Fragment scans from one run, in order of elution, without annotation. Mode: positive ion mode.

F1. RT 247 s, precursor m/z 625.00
MEDIUM (10-40%)	91.0548	174.0793	185.0713	285.1790	421.2050	606.3826	620.4165
STRONG (>40%)	84.9595	173.0712	201.0465	279.0933	391.1927	469.2155	619.4146

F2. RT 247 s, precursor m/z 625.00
MEDIUM (10-40%)	174.0793	185.0714	187.0871	201.0475	279.0938	285.1801	421.2044	606.3821	620.4171
STRONG (>40%)	84.9600	173.0713	391.1941	469.2159	619.4159

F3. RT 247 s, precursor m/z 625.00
MEDIUM (10-40%)	173.0721	185.0713	201.0466	279.0931	285.1804	421.2034	475.3247	539.2683	606.3831	620.4164
STRONG (>40%)	84.9602	391.1938	469.2155	619.4144

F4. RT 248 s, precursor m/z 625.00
MEDIUM (10-40%)	173.0718	185.0709	201.0467	285.1808	370.2707	421.2038	475.3261	620.4169
STRONG (>40%)	84.9600	279.0932	391.1940	469.2152	539.2671	619.4144

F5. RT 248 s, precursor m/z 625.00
MEDIUM (10-40%)	285.1800	475.3261	606.3829	620.4135
STRONG (>40%)	84.9599	201.0469	279.0934	370.2712	391.1941	421.2036	469.2171	539.2680	565.2830	619.4144

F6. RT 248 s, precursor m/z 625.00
MEDIUM (10-40%)	370.2706	449.2003	469.2175
STRONG (>40%)	84.9599	201.0469	279.0940	391.1951	421.2048	461.2763	475.3272	539.2677	565.2839	606.3841	619.4140

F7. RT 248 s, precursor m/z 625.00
MEDIUM (10-40%)	91.0551	391.1951	475.3255	551.2820	553.2500	565.2813	619.4119
STRONG (>40%)	84.9600	201.0464	279.0943	421.2041	461.2751	539.2673	606.3847

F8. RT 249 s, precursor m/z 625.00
MEDIUM (10-40%)	91.0541	303.1763	391.1961	449.1985	551.2802	553.2482
STRONG (>40%)	84.9598	201.0471	279.0944	421.2055	461.2724	475.3249	539.2669	606.3839

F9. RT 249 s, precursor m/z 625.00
MEDIUM (10-40%)	303.1775	325.1769	421.2054	449.1988	551.2809	553.2538
STRONG (>40%)	84.9602	201.0471	279.0937	391.1952	461.2749	475.3261	539.2672	606.3846

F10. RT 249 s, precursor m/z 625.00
MEDIUM (10-40%)	131.0607	303.1774	325.1738	461.2733	551.2805	553.2484
STRONG (>40%)	84.9602	201.0474	279.0946	391.1950	421.2058	475.3267	539.2673	606.3834

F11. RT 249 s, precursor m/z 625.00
MEDIUM (10-40%)	270.2071	303.1788	325.1725	391.1935	449.2000	525.2874	551.2793	606.3834
STRONG (>40%)	84.9598	201.0476	279.0935	421.2039	475.3254	539.2679

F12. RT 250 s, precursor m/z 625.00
MEDIUM (10-40%)	201.0471	270.2070	303.1776	325.1709	391.1931	449.1996	475.3280	540.2702	606.3831
STRONG (>40%)	84.9602	279.0935	421.2049	525.2885	539.2673

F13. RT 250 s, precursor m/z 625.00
MEDIUM (10-40%)	201.0473	270.2071	279.0936	391.1956	435.2214	449.2005	526.2917	540.2708	553.2486	606.3831
STRONG (>40%)	84.9597	421.2050	525.2871	539.2668

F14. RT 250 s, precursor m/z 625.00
WEAK (<10%)	449.1991	606.3859
MEDIUM (10-40%)	84.9599	201.0478	270.2072	279.0944	303.1789	391.1944	421.2042	435.2198	526.2919	540.2720
STRONG (>40%)	525.2879	539.2676

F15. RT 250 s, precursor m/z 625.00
WEAK (<10%)	201.0468	270.2062	279.0939	303.1780	391.1935	435.2208	449.2001	553.2488
MEDIUM (10-40%)	84.9603	421.2047	526.2916	540.2720
STRONG (>40%)	525.2880	539.2675

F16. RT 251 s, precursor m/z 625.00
WEAK (<10%)	133.0856	201.0473	279.0938	303.1774	377.2145	391.1945	421.2051	449.2007	540.2707	541.2661
MEDIUM (10-40%)	84.9600	526.2916
STRONG (>40%)	525.2881	539.2673

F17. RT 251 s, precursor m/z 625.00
WEAK (<10%)	84.9598	133.0858	201.0471	279.0934	303.1772	377.2140	391.1940	435.2205	449.1994	540.2712	541.2645
MEDIUM (10-40%)	526.2911	539.2673
STRONG (>40%)	525.2878

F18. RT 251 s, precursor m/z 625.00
WEAK (<10%)	84.9602	133.0866	201.0472	279.0947	303.1791	377.2151	391.1956	435.2214	527.2953	540.2715	541.2650
MEDIUM (10-40%)	526.2921	539.2678
STRONG (>40%)	525.2885

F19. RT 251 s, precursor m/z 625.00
WEAK (<10%)	84.9598	133.0862	201.0472	279.0929	303.1771	377.2143	391.1937	435.2189	527.2949	540.2715	541.2633
MEDIUM (10-40%)	526.2916	539.2671
STRONG (>40%)	525.2880

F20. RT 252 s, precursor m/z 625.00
WEAK (<10%)	84.9600	133.0863	201.0475	279.0938	377.2144	391.1932	435.2193	449.2001	527.2954	540.2712	541.2633
MEDIUM (10-40%)	526.2921	539.2675
STRONG (>40%)	525.2881

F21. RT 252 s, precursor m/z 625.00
WEAK (<10%)	84.9597	133.0862	201.0482	279.0941	311.1839	391.1948	435.2203	449.2010	527.2955	541.2626
MEDIUM (10-40%)	377.2145	526.2916	539.2678
STRONG (>40%)	525.2885

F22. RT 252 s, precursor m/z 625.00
WEAK (<10%)	84.9598	133.0860	201.0468	279.0943	303.1785	311.1841	391.1942	527.2945	541.2642
MEDIUM (10-40%)	377.2143	435.2201	526.2915	539.2675
STRONG (>40%)	525.2882

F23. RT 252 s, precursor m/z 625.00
WEAK (<10%)	84.9597	133.0870	201.0480	279.0942	303.1778	311.1834	391.1945	449.2010	541.2632
MEDIUM (10-40%)	377.2146	435.2206	526.2913	539.2668
STRONG (>40%)	525.2886

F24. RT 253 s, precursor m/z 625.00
WEAK (<10%)	84.9597	133.0867	201.0464	279.0940	303.1776	311.1826	391.1937	435.2198	527.2944	541.2625
MEDIUM (10-40%)	377.2145	526.2919	539.2673
STRONG (>40%)	525.2880

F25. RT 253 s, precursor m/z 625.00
WEAK (<10%)	84.9597	133.0855	201.0472	279.0928	311.1822	391.1939	435.2202	503.3076	527.2939	539.2673	541.2617
MEDIUM (10-40%)	377.2150	526.2920
STRONG (>40%)	525.2880

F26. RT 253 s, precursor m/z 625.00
WEAK (<10%)	84.9600	89.0602	133.0862	311.1838	391.1946	435.2201	503.3072	525.5206	527.2944	539.2682	541.2625
MEDIUM (10-40%)	377.2148	526.2925
STRONG (>40%)	525.2886

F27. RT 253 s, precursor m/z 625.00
WEAK (<10%)	84.9601	89.0598	133.0863	391.1939	435.2204	503.3076	525.5204	527.2944	539.2673	541.2623	620.4006
MEDIUM (10-40%)	377.2144	526.2920
STRONG (>40%)	525.2885

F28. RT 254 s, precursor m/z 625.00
WEAK (<10%)	84.9601	133.0864	311.1835	391.1941	435.2204	503.3083	525.5209	527.2948	539.2679	541.2624	620.4008
MEDIUM (10-40%)	377.2150	526.2922
STRONG (>40%)	525.2888

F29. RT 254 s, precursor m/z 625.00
WEAK (<10%)	84.9598	133.0860	311.1829	391.1945	407.2260	435.2204	503.3078	527.2947	541.2620	620.3990
MEDIUM (10-40%)	377.2150	526.2919	539.2673
STRONG (>40%)	525.2881

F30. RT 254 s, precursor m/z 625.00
WEAK (<10%)	84.9600	133.0863	201.0466	279.0932	311.1828	407.2253	421.2403
MEDIUM (10-40%)	377.2148	391.1942	435.2206	526.2911	539.2668	620.3994
STRONG (>40%)	525.2883

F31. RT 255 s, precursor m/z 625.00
WEAK (<10%)	201.0468	279.0934	621.4045
MEDIUM (10-40%)	84.9601	311.1831	377.2144	391.1937	407.2244	421.2408	435.2198	526.2917	539.2678	620.3989
STRONG (>40%)	525.2880

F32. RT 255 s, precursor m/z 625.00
MEDIUM (10-40%)	84.9601	201.0479	279.0943	311.1834	407.2246	421.2408	435.2199	449.2002	526.2922	539.2684
STRONG (>40%)	377.2147	391.1939	525.2888	620.4001

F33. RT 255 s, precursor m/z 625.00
MEDIUM (10-40%)	84.9601	201.0469	279.0944	311.1838	381.1333	407.2253	435.2209	449.2015	525.2889	539.2679
STRONG (>40%)	377.2147	391.1949	421.2404	620.3989

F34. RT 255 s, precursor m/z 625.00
MEDIUM (10-40%)	84.9600	149.0237	201.0458	279.0943	311.1838	378.2190	381.1353	421.2407	435.2205	449.2010	525.2879	620.3989
STRONG (>40%)	377.2150	391.1945

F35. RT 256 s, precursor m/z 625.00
MEDIUM (10-40%)	84.9602	149.0241	201.0474	279.0932	311.1835	365.1206	378.2187	381.1335	421.2405	435.2212	449.2002	620.3992
STRONG (>40%)	377.2148	391.1946

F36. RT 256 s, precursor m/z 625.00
MEDIUM (10-40%)	84.9598	149.0237	201.0470	279.0944	365.1213	378.2193	381.1346	421.2400	435.2195	449.2009	621.4036
STRONG (>40%)	377.2146	391.1938	620.3995

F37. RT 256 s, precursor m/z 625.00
MEDIUM (10-40%)	84.9599	149.0237	201.0472	204.9817	279.0945	378.2183	421.2417	435.2208	449.2006	621.4026
STRONG (>40%)	365.1209	377.2148	391.1938	620.3998

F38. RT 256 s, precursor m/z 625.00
MEDIUM (10-40%)	84.9601	121.0290	201.0470	204.9816	279.0933	311.1846	378.2186	449.1998	621.4017
STRONG (>40%)	149.0239	365.1209	377.2149	391.1932	620.3997

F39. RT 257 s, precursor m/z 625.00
MEDIUM (10-40%)	84.9598	121.0293	201.0466	204.9811	279.0948	311.1835	366.1253	449.1988	621.4033
STRONG (>40%)	149.0235	365.1205	377.2144	391.1940	620.3986

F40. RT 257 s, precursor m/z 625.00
WEAK (<10%)	392.1978
MEDIUM (10-40%)	84.9599	121.0292	201.0476	204.9814	279.0938	311.1832	366.1249	621.4031
STRONG (>40%)	149.0240	365.1209	377.2144	391.1941	620.3994

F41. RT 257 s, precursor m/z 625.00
WEAK (<10%)	392.1998
MEDIUM (10-40%)	84.9603	121.0295	201.0475	204.9816	279.0950	311.1845	366.1246	621.4033
STRONG (>40%)	149.0239	365.1214	377.2150	391.1945	620.3999

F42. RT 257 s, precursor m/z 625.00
WEAK (<10%)	378.2180
MEDIUM (10-40%)	84.9601	121.0285	201.0477	204.9807	279.0946	311.1842	366.1255	621.4025
STRONG (>40%)	149.0237	365.1211	377.2145	391.1938	620.3993

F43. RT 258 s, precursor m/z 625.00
MEDIUM (10-40%)	84.9598	121.0286	201.0474	204.9812	279.0937	311.1841	366.1256	391.1951	583.2954	621.4034
STRONG (>40%)	149.0239	365.1212	377.2149	620.4000

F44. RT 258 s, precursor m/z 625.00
MEDIUM (10-40%)	84.9600	121.0286	201.0471	204.9809	279.0946	311.1833	366.1264	391.1949	508.3000	621.4019
STRONG (>40%)	149.0237	365.1212	377.2152	620.3998

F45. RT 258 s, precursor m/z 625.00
MEDIUM (10-40%)	84.9601	121.0287	201.0474	204.9812	279.0947	311.1835	366.1252	508.3003	583.2947	621.4013
STRONG (>40%)	149.0236	365.1210	377.2143	620.3994

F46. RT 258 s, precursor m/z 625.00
MEDIUM (10-40%)	84.9600	121.0285	201.0475	204.9810	279.0945	311.1836	366.1254	377.2145	508.2995	583.2935	621.4028
STRONG (>40%)	149.0235	365.1214	620.3995

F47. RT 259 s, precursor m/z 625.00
MEDIUM (10-40%)	84.9602	121.0287	149.0240	201.0460	204.9814	279.0954	311.1834	366.1248	377.2143	508.3001	583.2943	621.4032
STRONG (>40%)	365.1212	620.4000

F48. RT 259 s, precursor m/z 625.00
WEAK (<10%)	121.0292	204.9813
MEDIUM (10-40%)	84.9600	149.0236	201.0467	279.0944	311.1837	366.1254	435.2215	508.3007	583.2947	621.4038
STRONG (>40%)	365.1211	620.4006

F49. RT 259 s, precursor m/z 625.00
WEAK (<10%)	133.0147	260.2026	508.3008
MEDIUM (10-40%)	84.9600	149.0245	201.0467	279.0943	311.1832	366.1248	435.2198	583.2934	621.4026
STRONG (>40%)	365.1211	620.3993

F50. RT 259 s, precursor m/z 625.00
WEAK (<10%)	133.0141	260.2012	279.0941	508.2996	569.3134
MEDIUM (10-40%)	84.9600	201.0480	311.1835	366.1249	435.2205	583.2947	621.4033
STRONG (>40%)	365.1210	620.3991

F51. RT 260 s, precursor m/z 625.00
WEAK (<10%)	84.9601	133.0147	201.0479	260.2015	279.0934	435.2206	584.2972
MEDIUM (10-40%)	311.1838	366.1253	569.3155	583.2950	621.4030
STRONG (>40%)	365.1211	620.4008

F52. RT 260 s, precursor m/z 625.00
WEAK (<10%)	84.9600	201.0481	260.2018	279.0945	435.2201	465.2330	570.3177
MEDIUM (10-40%)	311.1828	366.1248	569.3154	583.2936	620.3998	621.4044
STRONG (>40%)	365.1209

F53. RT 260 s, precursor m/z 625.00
WEAK (<10%)	84.9602	133.0143	201.0468	279.0949	435.2207	570.3182	584.2984
MEDIUM (10-40%)	311.1834	366.1247	583.2935	620.3993	621.4033
STRONG (>40%)	365.1210	569.3143

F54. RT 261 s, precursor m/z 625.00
WEAK (<10%)	84.9599	201.0481	279.0942	435.2209	508.3004	584.2981
MEDIUM (10-40%)	311.1833	366.1245	570.3186	583.2941	621.4025
STRONG (>40%)	365.1214	569.3143	620.3998

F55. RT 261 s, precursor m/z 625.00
WEAK (<10%)	184.1339	201.0479	279.0962	508.3007	584.2979
MEDIUM (10-40%)	84.9599	311.1838	366.1248	570.3185	583.2943	621.4022
STRONG (>40%)	365.1214	569.3148	620.3998

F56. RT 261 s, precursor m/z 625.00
WEAK (<10%)	84.9605	201.0472	279.0939	508.2999	584.2977	585.2910
MEDIUM (10-40%)	184.1331	311.1832	365.1208	570.3184	583.2944	620.3997	621.4028
STRONG (>40%)	569.3148

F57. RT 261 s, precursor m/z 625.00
WEAK (<10%)	84.9601	133.0863	166.1231	284.2225	508.3000	585.2903	621.4030
MEDIUM (10-40%)	184.1334	311.1835	365.1211	570.3178	583.2939	620.3994
STRONG (>40%)	569.3142

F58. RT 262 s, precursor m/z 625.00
WEAK (<10%)	84.9597	202.1442	365.1210	508.2994	585.2905	621.4019
MEDIUM (10-40%)	166.1229	184.1334	284.2227	311.1831	570.3176	583.2937	620.3996
STRONG (>40%)	569.3145

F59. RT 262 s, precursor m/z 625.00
WEAK (<10%)	84.9599	202.1439	314.2330	508.3002	585.2901	621.4021
MEDIUM (10-40%)	166.1231	284.2226	311.1833	570.3173	583.2943	620.4000
STRONG (>40%)	184.1333	569.3146

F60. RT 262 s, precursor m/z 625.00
WEAK (<10%)	84.9602	185.1362	202.1438	256.1699	465.2300	621.4029
MEDIUM (10-40%)	166.1229	284.2222	311.1830	570.3177	583.2932	620.4002
STRONG (>40%)	184.1332	569.3144

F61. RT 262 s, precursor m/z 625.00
WEAK (<10%)	185.1367	204.9812	256.1707	465.2304	621.4044
MEDIUM (10-40%)	166.1230	202.1442	284.2223	311.1832	570.3177	583.2939	620.4001
STRONG (>40%)	184.1336	569.3147

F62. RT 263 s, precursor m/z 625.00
WEAK (<10%)	185.1359	202.1439	204.9820	256.1697	465.2304	583.2936	585.2894
MEDIUM (10-40%)	166.1227	284.2224	311.1832	570.3177	620.3992
STRONG (>40%)	184.1333	569.3142

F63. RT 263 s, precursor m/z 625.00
WEAK (<10%)	133.0867	185.1364	202.1444	256.1707	571.3209	583.2942	585.2892	620.3990
MEDIUM (10-40%)	166.1229	284.2228	311.1832	570.3179
STRONG (>40%)	184.1335	569.3146

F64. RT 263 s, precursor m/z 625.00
WEAK (<10%)	133.0863	185.1363	202.1440	256.1704	311.1836	571.3209	583.2942	585.2885	620.3997
MEDIUM (10-40%)	166.1229	184.1333	284.2228	570.3180
STRONG (>40%)	569.3148

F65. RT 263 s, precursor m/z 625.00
WEAK (<10%)	133.0863	199.1357	202.1441	256.1702	311.1837	571.3199	583.2934	585.2886	620.3993
MEDIUM (10-40%)	166.1228	184.1331	284.2227	570.3173
STRONG (>40%)	569.3143

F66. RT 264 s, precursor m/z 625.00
WEAK (<10%)	185.1365	198.1280	199.1353	202.1443	256.1699	585.2888	620.3997
MEDIUM (10-40%)	166.1228	284.2226	311.1833	570.3183	583.2944
STRONG (>40%)	184.1332	569.3146

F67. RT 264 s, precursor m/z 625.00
WEAK (<10%)	198.1280	449.3097
MEDIUM (10-40%)	185.1366	199.1359	202.1449	256.1703	311.1834	570.3181	583.2944	620.3993
STRONG (>40%)	166.1229	184.1335	284.2230	569.3149

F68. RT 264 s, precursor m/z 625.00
WEAK (<10%)	138.1279	256.1700	285.2259	449.3101	620.3994
MEDIUM (10-40%)	185.1367	202.1442	311.1831	570.3178	583.2944
STRONG (>40%)	166.1229	184.1332	284.2225	569.3147

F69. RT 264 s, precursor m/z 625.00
WEAK (<10%)	138.1279	148.1124	208.1127	285.2260	421.2415	449.3099	620.3994
MEDIUM (10-40%)	185.1364	202.1441	311.1830	569.3151
STRONG (>40%)	166.1228	184.1334	284.2223

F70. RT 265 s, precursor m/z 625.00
WEAK (<10%)	121.1016	138.1277	148.1125	208.1123	285.2257	311.1830	421.2410	449.3097	569.3144
MEDIUM (10-40%)	185.1364	202.1441
STRONG (>40%)	166.1228	184.1334	284.2224

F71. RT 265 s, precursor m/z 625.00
WEAK (<10%)	121.1008	138.1278	148.1119	167.1255	208.1123	285.2260	311.1832	421.2412	449.3092
MEDIUM (10-40%)	185.1364	202.1440
STRONG (>40%)	166.1228	184.1334	284.2225

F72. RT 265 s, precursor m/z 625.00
WEAK (<10%)	121.1010	138.1276	148.1124	167.1234	285.2255	421.2403	435.2208	449.3093
MEDIUM (10-40%)	185.1366	202.1441	311.1833
STRONG (>40%)	166.1227	184.1333	284.2223

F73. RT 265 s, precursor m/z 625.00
WEAK (<10%)	138.1278	208.1126	227.0596	273.1680	285.2260	435.2198	449.3099
MEDIUM (10-40%)	185.1360	202.1443	311.1833	421.2407
STRONG (>40%)	166.1227	184.1334	284.2226

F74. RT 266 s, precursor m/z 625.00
WEAK (<10%)	138.1278	273.1678	285.2253	479.2473
MEDIUM (10-40%)	185.1360	202.1444	227.0598	421.2414	435.2206	449.3095
STRONG (>40%)	166.1229	184.1334	284.2222	311.1831

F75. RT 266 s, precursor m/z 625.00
MEDIUM (10-40%)	202.1441	227.0594	273.1676	312.1863	435.2202	450.3123	451.2515	479.2467
STRONG (>40%)	166.1232	184.1335	284.2228	311.1835	421.2406	449.3103

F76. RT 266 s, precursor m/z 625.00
MEDIUM (10-40%)	84.9600	166.1230	227.0600	273.1672	284.2222	312.1877	435.2201	450.3134	451.2509	465.2680
STRONG (>40%)	184.1333	311.1832	421.2409	449.3099

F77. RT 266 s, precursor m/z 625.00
MEDIUM (10-40%)	84.9604	166.1228	184.1337	273.1671	284.2224	312.1872	347.2039	435.2198	450.3130	451.2509	465.2680
STRONG (>40%)	311.1830	421.2406	449.3098

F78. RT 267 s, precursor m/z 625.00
MEDIUM (10-40%)	84.9594	184.1329	273.1671	312.1868	347.2037	351.1788	450.3129	451.2514	465.2670	479.2462
STRONG (>40%)	311.1831	421.2408	435.2200	449.3094

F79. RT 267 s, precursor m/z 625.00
MEDIUM (10-40%)	84.9597	273.1670	279.0946	312.1876	347.2046	351.1782	450.3118	451.2509	465.2675	479.2455
STRONG (>40%)	311.1833	421.2412	435.2202	449.3096

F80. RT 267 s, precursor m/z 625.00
MEDIUM (10-40%)	84.9595	201.0471	273.1672	279.0945	312.1868	347.2054	351.1784	422.2451	435.2195	450.3121	479.2467
STRONG (>40%)	311.1833	421.2409	449.3095

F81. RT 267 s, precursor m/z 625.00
WEAK (<10%)	450.3130
MEDIUM (10-40%)	84.9599	201.0473	273.1676	279.0945	312.1859	347.2042	351.1777	422.2439	479.2484
STRONG (>40%)	311.1829	421.2408	435.2201	449.3092

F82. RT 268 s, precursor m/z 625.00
WEAK (<10%)	375.1989
MEDIUM (10-40%)	84.9601	201.0473	273.1674	279.0934	312.1865	347.2039	351.1780	422.2446	449.3102	479.2476
STRONG (>40%)	311.1832	421.2404	435.2201

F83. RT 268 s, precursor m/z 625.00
MEDIUM (10-40%)	84.9595	201.0473	279.0941	309.1686	312.1873	347.2038	351.1782	422.2453	449.3087	574.3580
STRONG (>40%)	273.1673	311.1830	421.2411	435.2201

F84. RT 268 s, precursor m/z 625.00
MEDIUM (10-40%)	84.9601	201.0472	279.0948	309.1668	312.1863	347.2042	351.1779	375.1992	422.2446
STRONG (>40%)	273.1678	311.1830	421.2408	435.2206	449.3098

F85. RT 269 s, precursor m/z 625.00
MEDIUM (10-40%)	84.9599	201.0474	274.1716	279.0950	309.1680	347.2058	351.1785	422.2452	450.3138
STRONG (>40%)	273.1678	311.1833	421.2408	435.2206	449.3092

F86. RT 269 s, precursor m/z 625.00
MEDIUM (10-40%)	84.9596	201.0464	274.1700	279.0938	309.1672	351.1792	422.2458	450.3123	613.3407
STRONG (>40%)	273.1674	311.1826	421.2403	435.2192	449.3091

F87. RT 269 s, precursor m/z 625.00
WEAK (<10%)	422.2438
MEDIUM (10-40%)	84.9598	201.0466	274.1715	279.0944	309.1679	351.1779	450.3141	613.3394
STRONG (>40%)	273.1676	311.1830	421.2408	435.2202	449.3093

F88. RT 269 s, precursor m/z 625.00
MEDIUM (10-40%)	84.9600	201.0470	274.1706	279.0937	309.1664	351.1782	422.2431	435.2193	449.3099	614.3436
STRONG (>40%)	273.1673	311.1826	421.2403	613.3397

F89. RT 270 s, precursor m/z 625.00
WEAK (<10%)	279.0944
MEDIUM (10-40%)	84.9601	145.0407	201.0476	274.1711	351.1785	422.2439	449.3100	614.3438
STRONG (>40%)	273.1676	311.1832	421.2410	435.2205	613.3406

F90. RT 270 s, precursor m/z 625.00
WEAK (<10%)	145.0406	201.0465	279.0945
MEDIUM (10-40%)	84.9596	274.1710	351.1781	422.2437	449.3094	614.3442
STRONG (>40%)	273.1674	311.1830	421.2407	435.2195	613.3403

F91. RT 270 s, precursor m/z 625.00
WEAK (<10%)	133.0865	145.0408	201.0473	274.1709	279.0936	351.1783
MEDIUM (10-40%)	84.9599	311.1835	422.2448	435.2194	614.3431
STRONG (>40%)	273.1676	421.2408	613.3403

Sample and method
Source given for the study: cover crops
Setting: hydroponic
Material: root exudate
Method: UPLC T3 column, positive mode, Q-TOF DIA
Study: CoverCrop RootExudates LCMS/MS DIA
Accession: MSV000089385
